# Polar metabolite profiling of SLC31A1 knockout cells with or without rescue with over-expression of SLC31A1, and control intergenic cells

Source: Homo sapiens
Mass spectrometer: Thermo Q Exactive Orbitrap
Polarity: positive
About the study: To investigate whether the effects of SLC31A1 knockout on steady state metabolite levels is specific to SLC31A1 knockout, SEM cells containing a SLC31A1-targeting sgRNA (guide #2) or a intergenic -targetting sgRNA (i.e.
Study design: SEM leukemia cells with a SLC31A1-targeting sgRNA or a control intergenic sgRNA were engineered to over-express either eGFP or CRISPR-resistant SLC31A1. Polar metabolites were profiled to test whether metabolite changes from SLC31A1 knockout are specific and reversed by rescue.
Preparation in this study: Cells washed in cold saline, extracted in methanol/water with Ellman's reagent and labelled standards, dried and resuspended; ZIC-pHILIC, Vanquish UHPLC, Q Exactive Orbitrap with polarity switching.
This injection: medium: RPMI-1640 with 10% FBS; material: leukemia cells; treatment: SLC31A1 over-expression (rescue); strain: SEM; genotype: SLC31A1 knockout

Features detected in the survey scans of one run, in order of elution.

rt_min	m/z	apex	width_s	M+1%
3.50	174.099	2.6e5	14	-
3.50	427.178	2.5e5	27	-
3.50	186.160	2.3e5	118	-
3.50	127.034	2.1e5	10	-
3.50	500.876	2.1e5	22	-
3.50	154.086	2.0e5	21	-
3.50	257.150	1.8e5	27	-
3.50	262.201	1.8e5	29	-
3.52	101.071	1.9e6	37	-
3.52	211.140	1.4e6	49	-
3.52	134.081	1.1e6	16	-
3.52	175.053	6.5e5	16	-
3.52	221.103	6.3e5	21	-
3.52	315.088	4.3e5	16	-
3.52	599.057	4.0e5	21	-
3.52	157.043	3.2e5	13	-
3.52	139.073	3.1e5	17	-
3.52	259.130	2.9e5	37	-
3.52	194.092	2.9e5	59	-
3.52	244.119	2.8e5	33	-
3.52	231.135	2.8e5	29	-
3.52	236.114	2.5e5	14	-
3.52	156.113	2.5e5	25	-
3.52	121.076	2.5e5	33	-
3.52	253.128	2.5e5	32	-
3.52	101.107	2.5e5	16	-
3.52	274.140	2.4e5	19	-
3.52	195.088	2.3e5	30	-
3.52	84.056	2.1e5	14	-
3.52	128.071	2.1e5	24	-
3.52	247.114	2.1e5	10	-
3.52	222.098	2.0e5	21	-
3.52	219.124	1.9e5	16	-
3.52	152.118	1.9e5	11	-
3.52	127.044	1.8e5	13	-
3.52	249.130	1.8e5	8	-
3.52	180.088	1.7e5	14	-
3.52	278.145	1.7e5	33	-
3.52	261.145	1.6e5	10	-
3.55	167.081	1.0e6	17	-
3.55	153.066	7.8e5	17	-
3.55	340.060	5.3e5	38	-
3.55	373.169	4.1e5	37	-
3.55	194.085	3.6e5	68	-
3.55	144.065	3.0e5	41	-
3.55	663.454	2.5e5	68	-
3.55	141.139	2.0e5	72	-
3.55	896.849	2.0e5	10	-
3.55	807.573	1.9e5	30	-
3.55	114.111	1.7e5	8	-
3.57	498.880	1.0e6	29	-
3.57	203.139	8.6e5	35	-
3.57	234.077	7.4e5	69	-
3.57	900.860	7.0e5	14	29
3.57	457.201	5.6e5	43	-
3.57	106.086	5.5e5	14	-
3.57	469.907	4.9e5	29	-
3.57	227.103	4.5e5	49	-
3.57	910.850	3.6e5	21	-
3.57	155.054	2.7e5	11	-
3.57	662.021	2.3e5	19	-
3.57	268.118	2.2e5	37	-
3.57	113.074	2.0e5	13	-
3.57	383.218	1.8e5	24	-
3.57	164.131	1.8e5	11	-
3.57	232.142	1.8e5	24	-
3.57	84.620	1.7e5	25	-
3.60	467.911	2.5e6	29	-
3.60	878.878	2.2e6	19	37
3.60	513.021	1.7e6	11	-
3.60	126.055	1.3e6	27	-
3.60	153.113	8.2e5	14	-
3.60	215.054	5.9e5	16	-
3.60	316.042	4.8e5	10	-
3.60	894.852	4.6e5	16	-
3.60	377.145	4.5e5	22	-
3.60	128.028	3.3e5	8	-
3.60	422.978	2.8e5	37	-
3.60	290.269	2.2e5	112	-
3.60	147.076	1.7e5	24	-
3.60	731.606	1.6e5	21	-
3.63	150.066	1.8e6	14	-
3.63	111.001	5.2e5	10	-
3.63	232.974	2.7e5	6	-
3.63	840.647	2.1e5	14	-
3.63	222.156	2.0e5	13	-
3.63	438.379	1.9e5	57	-
3.63	160.097	1.9e5	43	-
3.63	232.166	1.7e5	14	-
3.63	216.196	1.6e5	94	-
3.65	109.040	1.6e6	14	-
3.65	177.098	1.3e6	19	-
3.65	230.976	4.6e5	13	-
3.65	113.075	3.5e5	11	-
3.65	594.998	3.5e5	14	-
3.65	229.091	3.2e5	25	-
3.65	128.090	2.4e5	22	-
3.65	169.072	2.3e5	32	-
3.65	499.883	1.6e5	17	-
3.68	873.922	7.9e5	29	31
